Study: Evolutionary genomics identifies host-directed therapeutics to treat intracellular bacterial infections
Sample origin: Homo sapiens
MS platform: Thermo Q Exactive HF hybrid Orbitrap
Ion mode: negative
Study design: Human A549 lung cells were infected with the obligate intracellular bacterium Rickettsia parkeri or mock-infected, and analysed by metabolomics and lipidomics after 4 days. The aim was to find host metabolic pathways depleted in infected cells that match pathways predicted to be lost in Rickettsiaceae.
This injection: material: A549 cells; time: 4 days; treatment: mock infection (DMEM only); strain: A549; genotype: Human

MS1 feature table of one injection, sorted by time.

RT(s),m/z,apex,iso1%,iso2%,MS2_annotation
597,96.970,1.5e7,-,-,
599,96.960,5.0e7,0,5,
599,194.927,2.4e7,-,-,
599,91.004,1.3e7,-,-,
599,282.953,5.7e6,3,5,
599,231.932,3.2e6,-,-,
599,196.923,2.2e6,-,-,
599,535.037,1.9e6,17,6,UDP-xylose; C14H22N2O16P2 [M-H]-
599,89.024,1.5e6,-,-,
600,91.004,1.3e7,-,-,
601,96.970,1.4e7,-,-,H2O4P-
603,565.048,3.7e7,17,5,
604,160.976,1.5e6,-,-,
604,259.022,2.9e6,7,2,
605,112.986,2.6e6,-,-,
605,160.976,2.3e6,-,-,
607,425.081,3.6e6,15,7,
607,158.978,2.1e7,11,14,
607,353.005,1.5e6,9,3,C7H15O12P2-
610,611.145,1.3e7,26,11,
610,482.102,6.6e6,19,8,
611,353.060,1.5e6,10,9,
613,96.970,1.1e7,0,-,H2O4P-
613,742.069,1.9e6,27,6,
613,91.004,1.2e7,-,-,
614,184.986,7.1e6,4,1,
615,191.020,7.5e6,7,1,Citric acid; C6H8O7 [M-H]-
615,338.989,2.1e7,7,3,C6H13O12P2-
616,579.027,5.6e7,18,5,Uridine 5'-diphosphoglucuronic acid; C15H22N2O18P2 [M-H]-
616,64.338,1.4e6,-,-,
617,91.004,1.3e7,-,-,
620,96.970,9.1e6,-,-,
620,146.939,1.5e6,-,-,
620,91.004,1.1e7,-,-,
624,91.004,1.2e7,-,-,
624,96.970,8.4e6,-,-,
627,174.956,3.7e6,-,-,
628,91.004,1.1e7,-,-,
628,96.970,7.7e6,-,-,
631,146.939,1.6e6,-,-,
631,91.004,1.2e7,-,-,
631,96.970,7.5e6,0,-,
631,89.024,1.5e6,-,-,
632,96.970,7.1e6,-,-,
637,91.004,1.1e7,-,-,
641,91.004,1.1e7,-,-,
642,112.986,3.0e6,-,-,
645,91.004,1.0e7,-,-,
648,91.004,1.0e7,-,-,
649,96.970,6.4e6,-,-,
649,91.004,1.1e7,-,-,
651,96.970,6.1e6,-,-,
654,91.004,1.2e7,-,-,
654,89.024,1.6e6,-,-,
659,91.004,1.1e7,-,-,
661,96.970,5.9e6,-,-,
664,96.970,6.0e6,-,-,
664,91.004,1.2e7,-,-,
666,96.970,6.2e6,-,-,
671,96.970,5.7e6,-,-,
671,91.004,1.1e7,-,-,
678,91.004,1.1e7,-,-,
678,96.970,5.6e6,-,-,
679,91.004,1.0e7,-,-,
680,146.939,1.4e6,-,-,
682,91.004,1.2e7,-,-,
682,96.970,5.5e6,-,-,
685,96.970,5.0e6,-,-,
686,91.004,1.1e7,-,-,
691,91.004,1.1e7,-,-,
691,96.970,5.3e6,-,-,
691,91.004,9.9e6,-,-,
694,91.004,1.1e7,-,-,
696,91.004,1.1e7,-,-,
697,91.004,1.1e7,-,-,
697,96.970,5.4e6,-,-,
699,91.004,1.1e7,-,-,
700,91.004,1.1e7,-,-,
703,91.004,1.1e7,-,-,
707,91.004,1.0e7,-,-,
708,96.970,4.7e6,-,-,
709,112.986,1.8e6,-,-,
710,91.004,1.1e7,-,-,
712,96.970,4.7e6,-,-,
713,91.004,1.0e7,-,-,
715,91.004,1.1e7,-,-,
